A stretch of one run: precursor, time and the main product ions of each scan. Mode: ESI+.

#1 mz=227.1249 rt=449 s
strong (>30%): 96.044 164.032 181.981 227.126
medium (5-30%): 159.090 182.011

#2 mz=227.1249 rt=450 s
strong (>30%): 56.965 89.038 211.036 211.098
weak (<5%): 57.007

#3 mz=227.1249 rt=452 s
strong (>30%): 227.124
medium (5-30%): 115.061 126.967 185.086

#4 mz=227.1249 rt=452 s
strong (>30%): 98.952 115.056 128.057
medium (5-30%): 191.128 195.085

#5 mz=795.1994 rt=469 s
strong (>30%): 381.058
medium (5-30%): 437.132 795.201

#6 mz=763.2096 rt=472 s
strong (>30%): 381.058 405.142 763.210
medium (5-30%): 382.061 393.141
weak (<5%): 351.047

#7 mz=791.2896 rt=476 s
strong (>30%): 309.121 377.111 405.142 409.136
weak (<5%): 291.108 310.122 406.144 408.149 410.140

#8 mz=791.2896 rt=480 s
strong (>30%): 309.121 377.111 405.142 409.137
weak (<5%): 378.114 406.150

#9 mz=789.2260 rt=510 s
strong (>30%): 309.121 419.122 451.148
medium (5-30%): 291.110
weak (<5%): 165.015 310.124 351.131 420.124

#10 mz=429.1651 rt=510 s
strong (>30%): 184.076 226.123 269.128
medium (5-30%): 287.138
weak (<5%): 143.033 184.128 185.078 259.145

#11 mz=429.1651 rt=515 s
strong (>30%): 184.076 226.122
medium (5-30%): 269.129 287.139
weak (<5%): 143.034 186.090 227.126

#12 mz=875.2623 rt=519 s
strong (>30%): 309.122 419.122 451.148
medium (5-30%): 452.153
weak (<5%): 165.016 291.109 310.126 351.130 363.131 425.119

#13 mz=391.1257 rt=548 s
strong (>30%): 391.126
medium (5-30%): 291.111 359.100
weak (<5%): 139.035 389.375

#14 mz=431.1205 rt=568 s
strong (>30%): 289.094
medium (5-30%): 90.976 165.017 173.177 223.099 273.062 274.072 289.361 355.106 372.136 387.107 390.150
weak (<5%): 238.048 289.855 357.142 389.142 390.321 391.149

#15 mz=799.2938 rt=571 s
strong (>30%): 389.147 401.111
medium (5-30%): 433.137
weak (<5%): 264.099 291.111 390.148 401.211 402.113

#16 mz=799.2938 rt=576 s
strong (>30%): 291.110 401.111 433.137
medium (5-30%): 165.015 389.147
weak (<5%): 264.099 292.113 434.138

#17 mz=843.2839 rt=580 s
strong (>30%): 291.111 433.137
medium (5-30%): 165.015 401.110
weak (<5%): 292.113 434.139

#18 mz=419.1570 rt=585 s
strong (>30%): 184.076 203.055 204.062
medium (5-30%): 107.011 119.073 162.015 169.054 190.046 202.049 207.065 373.117 388.140 389.144
weak (<5%): 135.003 159.065 205.071 206.058 226.121

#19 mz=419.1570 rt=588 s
strong (>30%): 184.075 204.062
medium (5-30%): 43.054 107.009 127.053 160.035 162.015 169.051 174.051 176.044 197.081 203.054 207.065 211.098 226.122 229.071 387.134 388.140

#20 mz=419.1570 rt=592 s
strong (>30%): 184.076
medium (5-30%): 58.066 118.087 129.070 140.067 162.014 169.052 197.996 204.062 207.065 208.086 226.120 371.135
weak (<5%): 184.140 190.047 203.056 205.255

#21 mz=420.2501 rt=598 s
strong (>30%): 162.013 203.056 371.169
medium (5-30%): 156.044 264.173 328.085

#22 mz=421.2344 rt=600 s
strong (>30%): 98.973 196.110 207.064 207.117 267.101
medium (5-30%): 132.994 184.118 206.817 207.193 252.047 359.190 360.259

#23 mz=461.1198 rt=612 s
strong (>30%): 415.078 461.125
medium (5-30%): 73.083 143.976 156.979 238.070 296.095 412.945 416.083 416.475
weak (<5%): 236.107 402.112 415.160 415.230 415.322

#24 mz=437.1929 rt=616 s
strong (>30%): 437.194
medium (5-30%): 169.798 184.076 239.106
weak (<5%): 228.872

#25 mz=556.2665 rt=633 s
strong (>30%): 556.267
medium (5-30%): 239.091 498.227
weak (<5%): 282.124 313.277 314.280 347.151 384.283 402.297 498.782 538.290

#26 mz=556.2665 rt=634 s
strong (>30%): 239.091
medium (5-30%): 183.029 211.059 211.097 282.123 556.266
weak (<5%): 82.037 183.101 200.069 239.265 267.101 498.224

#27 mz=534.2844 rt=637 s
strong (>30%): 188.107 534.285
medium (5-30%): 430.238 448.245 476.244 488.280
weak (<5%): 175.075 213.094 227.107 255.100 269.119 270.147 327.158 416.224 420.218 448.213 489.289 516.273

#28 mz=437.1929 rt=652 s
strong (>30%): 144.045 237.969 437.190
medium (5-30%): 146.082 161.096 221.129 229.071 336.404 412.819
weak (<5%): 387.081

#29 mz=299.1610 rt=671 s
strong (>30%): 299.161
medium (5-30%): 164.997 255.120
weak (<5%): 222.193

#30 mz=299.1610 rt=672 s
strong (>30%): 57.106 135.980
medium (5-30%): 69.194 121.794 217.434
weak (<5%): 88.792

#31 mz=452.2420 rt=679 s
strong (>30%): 146.061 231.137 376.189
medium (5-30%): 113.062 137.095 217.124 376.110 376.445
weak (<5%): 107.086 128.049 149.150 158.058 167.107 217.826 362.169 377.197

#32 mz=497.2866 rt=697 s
strong (>30%): 72.081 84.080 229.081 325.212 353.211 353.930 371.217 423.439
medium (5-30%): 167.066 351.360 371.307 372.221 479.348 479.491
weak (<5%): 371.287

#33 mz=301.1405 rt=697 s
strong (>30%): 301.141
medium (5-30%): 183.992

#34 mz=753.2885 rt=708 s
strong (>30%): 753.289
medium (5-30%): 387.131 388.138 389.146
weak (<5%): 387.214

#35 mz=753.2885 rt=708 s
strong (>30%): 387.131 388.139 389.147
medium (5-30%): 753.288

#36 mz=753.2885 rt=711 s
strong (>30%): 753.288
medium (5-30%): 387.130 388.137 389.145
weak (<5%): 747.824

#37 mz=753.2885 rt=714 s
strong (>30%): 387.132 388.140 389.147
medium (5-30%): 753.289
weak (<5%): 190.046

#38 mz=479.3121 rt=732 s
strong (>30%): 124.938 133.102 235.916 239.106 479.312
medium (5-30%): 220.025 239.150 243.146 247.117 265.160 346.190 421.289
weak (<5%): 243.162

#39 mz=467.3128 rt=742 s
strong (>30%): 467.314
medium (5-30%): 84.043 281.187 365.242 407.291 451.192
weak (<5%): 68.906 246.851 365.293

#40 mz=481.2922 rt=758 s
strong (>30%): 43.054 355.227 481.291
medium (5-30%): 147.077 150.063 173.057 191.066
weak (<5%): 316.927

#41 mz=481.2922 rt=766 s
strong (>30%): 355.222 481.291
medium (5-30%): 139.076 319.969 356.228
weak (<5%): 353.371

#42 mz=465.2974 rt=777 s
strong (>30%): 268.104 465.298
medium (5-30%): 123.041 186.051 190.044 201.023 204.063 207.065 398.241 447.282
weak (<5%): 207.094

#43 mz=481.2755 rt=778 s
strong (>30%): 313.212 341.010 355.222 445.295 453.293
medium (5-30%): 46.028 282.123 353.677 398.898 437.308 464.165
weak (<5%): 330.700 456.860

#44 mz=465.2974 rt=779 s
strong (>30%): 184.074 190.047 204.062 405.139 407.262 465.297
medium (5-30%): 140.071 204.097 388.134 447.193
weak (<5%): 204.138 405.215

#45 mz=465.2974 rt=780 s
strong (>30%): 465.298
medium (5-30%): 123.041 203.056 405.141 447.188
weak (<5%): 188.232 202.049 204.062 206.057 207.064 387.134 405.201 406.141 447.289 447.390 447.828 448.194 448.290

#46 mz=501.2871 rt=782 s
strong (>30%): 198.128 486.264 501.287
medium (5-30%): 428.224 444.254 468.255 487.268
weak (<5%): 200.143 254.157 376.191 410.210 426.241 430.240 443.244

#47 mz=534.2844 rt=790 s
strong (>30%): 441.229 534.285
medium (5-30%): 188.107 213.115 214.122 286.154 430.236 488.280 499.271 501.286
weak (<5%): 199.110 243.139 283.170 299.165 427.214 428.222 516.274 517.279

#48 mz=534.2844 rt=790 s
strong (>30%): 188.107 198.090 214.122
medium (5-30%): 132.081 157.100 189.111 196.088 197.095 199.073 199.112 213.090 213.121 227.105 241.122 426.206 430.235 468.255 486.262

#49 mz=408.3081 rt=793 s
strong (>30%): 81.018 94.027
medium (5-30%): 67.002 69.069 95.035 134.012 136.072 164.933 182.080
weak (<5%): 41.038 94.065 114.987 168.078

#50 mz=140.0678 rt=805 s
strong (>30%): 53.037

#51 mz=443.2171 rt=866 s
strong (>30%): 184.076
medium (5-30%): 157.087 158.097 160.075 167.073 182.080
weak (<5%): 62.989 183.884 185.088 185.226 196.075 244.132 263.115 277.136 291.109 337.159

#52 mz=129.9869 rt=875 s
strong (>30%): 85.996
medium (5-30%): 86.047
weak (<5%): 86.028

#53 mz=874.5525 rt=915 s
strong (>30%): 806.568
medium (5-30%): 146.980 747.492 807.570 874.555
weak (<5%): 748.497 803.807

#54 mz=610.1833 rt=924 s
strong (>30%): 73.046 147.065 221.084 266.998 355.070
medium (5-30%): 74.046 107.965 266.961 281.050 324.988 326.965 400.983
weak (<5%): 59.059 147.110 245.874 267.059 267.782 399.005

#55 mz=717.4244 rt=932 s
strong (>30%): 717.423
medium (5-30%): 519.292 576.502
weak (<5%): 387.147 497.276 497.843 532.154 540.060 609.322 638.378 701.250 714.701

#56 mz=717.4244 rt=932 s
strong (>30%): 717.425
medium (5-30%): 497.280 576.507 577.519
weak (<5%): 196.199 221.152 366.734 413.338 449.300 497.585 498.194 498.280 529.031 575.230 578.758 681.068 682.641

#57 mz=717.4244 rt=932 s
strong (>30%): 441.216 497.280
medium (5-30%): 85.101 221.152 265.253 308.300 449.299 699.329 717.433
weak (<5%): 437.201 494.922 497.870 498.433

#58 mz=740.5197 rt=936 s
strong (>30%): 740.526
medium (5-30%): 164.008 424.239 441.236 520.351 577.518 599.506 697.478
weak (<5%): 321.862 419.240 475.302 698.472 736.417

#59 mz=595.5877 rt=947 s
strong (>30%): 59.060 595.588
medium (5-30%): 42.032 537.538
weak (<5%): 176.065 443.307

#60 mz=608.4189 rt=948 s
strong (>30%): 516.479 608.422
medium (5-30%): 59.060 212.121 536.039 536.079 605.486
weak (<5%): 516.570

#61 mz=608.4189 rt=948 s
strong (>30%): 608.420
medium (5-30%): 184.888 221.225 281.294

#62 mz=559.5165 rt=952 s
strong (>30%): 559.517
medium (5-30%): 501.270
weak (<5%): 184.226 377.211 556.024 556.326 557.099

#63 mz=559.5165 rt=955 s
strong (>30%): 559.516
medium (5-30%): 195.128
weak (<5%): 169.006 388.167

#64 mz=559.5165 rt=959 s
strong (>30%): 559.519
medium (5-30%): 81.069 159.118 557.069
weak (<5%): 81.088 499.505

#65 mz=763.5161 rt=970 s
strong (>30%): 59.060 101.071
medium (5-30%): 60.044
weak (<5%): 101.123

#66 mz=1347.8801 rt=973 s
strong (>30%): 1347.880
medium (5-30%): 685.433

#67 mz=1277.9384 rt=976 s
strong (>30%): 615.498 685.439
medium (5-30%): 1277.948
weak (<5%): 669.662 682.178 685.728 685.945 686.054 686.443

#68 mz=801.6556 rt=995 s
strong (>30%): 517.386 801.656
medium (5-30%): 195.099 203.056 607.577
weak (<5%): 495.404 517.476 518.387 798.367

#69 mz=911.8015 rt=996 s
strong (>30%): 911.805
medium (5-30%): 71.085 153.128 627.535
weak (<5%): 160.106 597.183 599.499 607.540 609.797 627.122 627.650 628.987 630.068 631.004 655.568 698.327 735.676 907.399

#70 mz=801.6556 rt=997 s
strong (>30%): 801.659
medium (5-30%): 85.101 517.386
weak (<5%): 45.952 195.100 489.352 496.815 514.360 516.360 518.395 519.608 523.430 607.560 705.219 734.663 743.241 796.660

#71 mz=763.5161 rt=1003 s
strong (>30%): 101.070 763.518
medium (5-30%): 59.060
weak (<5%): 102.076

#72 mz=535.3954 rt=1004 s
strong (>30%): 535.396
medium (5-30%): 148.192 415.126
weak (<5%): 251.125 400.353 495.021 533.043

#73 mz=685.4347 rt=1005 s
strong (>30%): 685.439
medium (5-30%): 187.226 639.410
weak (<5%): 665.064 681.463 681.869

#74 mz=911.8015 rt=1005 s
strong (>30%): 911.805
medium (5-30%): 605.548 607.567 627.534
weak (<5%): 83.085 121.098 137.130 333.238 550.863 599.424 606.552 607.608 627.652 631.292 803.494 907.093 909.604 910.103

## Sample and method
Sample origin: Aspergillus section Flavi
Instrument: Agilent Quadrupole Time-of-Flight LC/MS
Preparation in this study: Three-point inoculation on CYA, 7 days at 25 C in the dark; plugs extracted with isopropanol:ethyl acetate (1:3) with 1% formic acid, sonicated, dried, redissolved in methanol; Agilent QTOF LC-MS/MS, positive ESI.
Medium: Czapek yeast agar (CYA)
Extract: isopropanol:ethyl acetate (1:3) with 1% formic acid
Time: 7 days
Material: agar culture plugs
Dataset: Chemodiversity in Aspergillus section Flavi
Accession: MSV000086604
